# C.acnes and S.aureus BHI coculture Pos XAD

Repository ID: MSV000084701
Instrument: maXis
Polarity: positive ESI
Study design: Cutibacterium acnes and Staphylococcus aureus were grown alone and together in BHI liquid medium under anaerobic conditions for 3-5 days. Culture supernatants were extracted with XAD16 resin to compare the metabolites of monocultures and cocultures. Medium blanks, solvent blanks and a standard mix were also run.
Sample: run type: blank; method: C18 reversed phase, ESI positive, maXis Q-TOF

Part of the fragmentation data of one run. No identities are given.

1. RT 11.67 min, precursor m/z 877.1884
vs (above 70% of base peak) at m/z 541.122.
s (30-70%) at m/z 433.075, 467.103, 542.123, 543.114.
m (10-30%) at m/z 359.058, 434.073, 468.104, 469.104, 617.132.
w (below 10%) at m/z 137.006, 211.021, 360.063, 361.057, 393.082, 435.065, 543.046, 544.123, 545.129, 615.144, 616.142, 874.165.

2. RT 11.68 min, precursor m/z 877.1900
vs (above 70% of base peak) at m/z 541.118.
s (30-70%) at m/z 359.055, 467.098, 542.118.
m (10-30%) at m/z 433.075, 468.100, 469.099, 543.118.
w (below 10%) at m/z 211.018, 285.043, 355.063, 360.053, 434.070, 435.067, 543.077, 544.131, 545.118, 615.127, 617.142, 618.141, 874.179, 877.200.

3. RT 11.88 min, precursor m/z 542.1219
vs (above 70% of base peak) at m/z 542.122.
m (10-30%) at m/z 302.062.
w (below 10%) at m/z 104.995, 123.044, 143.001, 167.054, 168.061, 170.048, 227.034, 269.000, 284.041, 299.055, 300.061, 301.060, 303.056, 304.056, 346.969, 347.974, 418.045, 419.027, 477.211, 499.273.

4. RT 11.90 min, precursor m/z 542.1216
vs (above 70% of base peak) at m/z 542.121.
m (10-30%) at m/z 301.060.
w (below 10%) at m/z 132.103, 147.069, 151.049, 167.061, 168.056, 169.053, 240.093, 241.093, 283.047, 285.014, 299.065, 300.058, 302.061, 303.059, 345.970, 346.967, 347.969, 348.978, 419.031, 499.274.

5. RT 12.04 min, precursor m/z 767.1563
vs (above 70% of base peak) at m/z 765.155, 767.157.
m (10-30%) at m/z 223.064, 225.056.
w (below 10%) at m/z 133.986, 167.055, 226.049, 227.034, 285.006, 299.057, 300.054, 301.062, 302.049, 304.021, 355.067, 356.071, 357.064, 358.068, 359.064, 363.020, 372.103, 765.492.

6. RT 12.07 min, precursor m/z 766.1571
vs (above 70% of base peak) at m/z 766.157.
m (10-30%) at m/z 223.059, 225.042, 299.059, 301.059, 355.068, 356.068, 357.073.
w (below 10%) at m/z 224.063, 225.065, 285.022, 286.015, 287.008, 300.058, 302.061, 303.019, 358.065, 359.030, 361.029, 372.105, 373.088, 374.096.

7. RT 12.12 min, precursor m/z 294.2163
vs (above 70% of base peak) at m/z 249.160.
s (30-70%) at m/z 125.072.
m (10-30%) at m/z 134.095, 137.075, 191.120, 221.168, 247.140, 248.144, 250.164, 294.219.
w (below 10%) at m/z 126.074, 137.055, 138.078, 139.081, 180.103, 182.121, 186.996, 222.165, 224.163, 237.115, 240.982, 292.204.

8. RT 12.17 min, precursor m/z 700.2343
vs (above 70% of base peak) at m/z 299.061, 355.071.
s (30-70%) at m/z 223.064, 225.044, 285.011, 359.030.
m (10-30%) at m/z 167.055, 281.052, 297.085, 300.064, 301.059, 303.017, 356.068, 357.066, 360.033, 361.033, 371.105, 373.082, 374.084, 429.090.
w (below 10%) at m/z 239.097, 430.090.

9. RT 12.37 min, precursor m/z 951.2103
vs (above 70% of base peak) at m/z 541.123.
s (30-70%) at m/z 433.073, 542.120, 543.116, 615.135.
m (10-30%) at m/z 359.059, 434.077, 467.100, 468.103, 507.097, 508.095.
w (below 10%) at m/z 211.020, 433.030, 436.060, 469.098, 541.033, 542.071, 544.115, 617.142, 618.147, 948.191, 949.192.

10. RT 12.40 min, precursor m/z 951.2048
vs (above 70% of base peak) at m/z 541.117.
s (30-70%) at m/z 542.118, 615.138.
m (10-30%) at m/z 433.065, 467.100, 507.096, 543.123, 616.133, 617.132.
w (below 10%) at m/z 211.019, 357.044, 359.054, 418.996, 435.072, 469.097, 544.108, 618.134, 949.187.

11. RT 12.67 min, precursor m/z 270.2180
vs (above 70% of base peak) at m/z 225.159.
s (30-70%) at m/z 168.106, 226.145.
m (10-30%) at m/z 126.090, 169.081, 207.150, 270.219.
w (below 10%) at m/z 95.093, 98.063, 107.054, 112.076, 122.103, 123.106, 158.193, 167.117, 180.137, 182.128, 212.128, 221.054, 224.129, 225.123, 227.142.

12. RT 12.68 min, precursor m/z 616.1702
vs (above 70% of base peak) at m/z 357.068.
s (30-70%) at m/z 167.056, 239.096, 240.097, 241.093, 286.010, 287.008, 300.062, 301.059, 356.069, 358.068, 359.067.
m (10-30%) at m/z 169.054, 242.095, 285.009, 299.060, 302.059, 303.020, 305.019, 355.068, 420.991, 421.992.

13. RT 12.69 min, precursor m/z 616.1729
vs (above 70% of base peak) at m/z 241.093, 357.067.
s (30-70%) at m/z 167.057, 239.095, 240.095, 285.010, 286.010, 287.007, 299.062, 300.063, 301.059, 356.070, 358.070, 359.067.
m (10-30%) at m/z 168.058, 169.052, 288.006, 302.060, 305.020, 355.070, 421.996, 422.993.

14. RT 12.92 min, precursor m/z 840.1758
vs (above 70% of base peak) at m/z 357.069, 840.175.
s (30-70%) at m/z 223.063, 285.011, 299.060, 301.057, 355.066, 356.072.
m (10-30%) at m/z 224.065, 225.039, 225.066, 227.040, 287.011, 297.087, 300.058, 302.055, 359.021, 372.093, 373.092, 375.082, 429.092, 431.087.

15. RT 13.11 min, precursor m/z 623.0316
vs (above 70% of base peak) at m/z 540.006, 623.032.
s (30-70%) at m/z 477.989, 558.015.
m (10-30%) at m/z 331.953, 393.968, 413.976, 455.985, 475.992, 541.008.
w (below 10%) at m/z 269.937, 287.946, 289.945, 291.939, 333.950, 351.957, 353.953, 373.963, 395.968, 415.969, 457.985, 478.985.

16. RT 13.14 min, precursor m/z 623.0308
vs (above 70% of base peak) at m/z 540.006, 623.032.
s (30-70%) at m/z 477.988.
m (10-30%) at m/z 331.952, 393.971, 413.976, 415.974, 455.986, 475.994, 541.010, 558.016.
w (below 10%) at m/z 269.938, 287.948, 289.945, 290.926, 329.957, 351.958, 353.960, 373.965, 457.984, 478.994, 559.019.

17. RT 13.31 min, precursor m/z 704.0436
vs (above 70% of base peak) at m/z 644.012.
m (10-30%) at m/z 622.037, 645.015.
w (below 10%) at m/z 129.106, 140.074, 204.971, 279.200, 316.010, 435.805, 445.288, 493.871, 494.277, 507.158, 542.009, 549.185, 560.444, 564.627, 572.343, 606.602, 621.997, 623.034, 686.804.

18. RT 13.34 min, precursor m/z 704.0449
vs (above 70% of base peak) at m/z 644.011.
m (10-30%) at m/z 622.033, 645.021.
w (below 10%) at m/z 135.972, 292.882, 298.964, 396.122, 407.447, 417.896, 460.180, 503.564, 526.377, 551.818, 590.945, 621.966, 644.975.

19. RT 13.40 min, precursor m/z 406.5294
vs (above 70% of base peak) at m/z 164.989, 337.201.
s (30-70%) at m/z 130.998, 149.009, 152.980, 338.208, 393.968.
m (10-30%) at m/z 128.949, 166.991, 168.019, 168.988, 186.010, 187.998, 246.973, 295.845, 299.054, 310.986, 346.817, 378.018, 385.013.

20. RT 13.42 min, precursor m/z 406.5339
vs (above 70% of base peak) at m/z 164.987.
s (30-70%) at m/z 243.081, 337.199, 385.029.
m (10-30%) at m/z 113.965, 149.023, 154.094, 167.028, 178.973, 185.955, 187.998, 235.932, 239.924, 279.925, 289.006, 327.988, 330.947, 339.213, 361.973, 383.848.

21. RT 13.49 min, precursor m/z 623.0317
vs (above 70% of base peak) at m/z 540.006, 623.033.
s (30-70%) at m/z 477.988, 558.017.
m (10-30%) at m/z 331.954, 393.970, 413.976, 415.972, 455.988, 475.993, 541.008.
w (below 10%) at m/z 125.992, 269.935, 287.949, 289.942, 290.928, 329.958, 351.959, 353.956, 373.962, 457.983, 478.986.

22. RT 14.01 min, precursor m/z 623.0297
vs (above 70% of base peak) at m/z 540.004, 623.030.
s (30-70%) at m/z 477.987, 558.015.
m (10-30%) at m/z 331.953, 393.969, 413.974, 415.970, 455.986, 475.992, 541.009.
w (below 10%) at m/z 125.992, 269.935, 289.942, 291.937, 333.950, 351.957, 353.954, 373.962, 395.962, 457.983, 478.991.
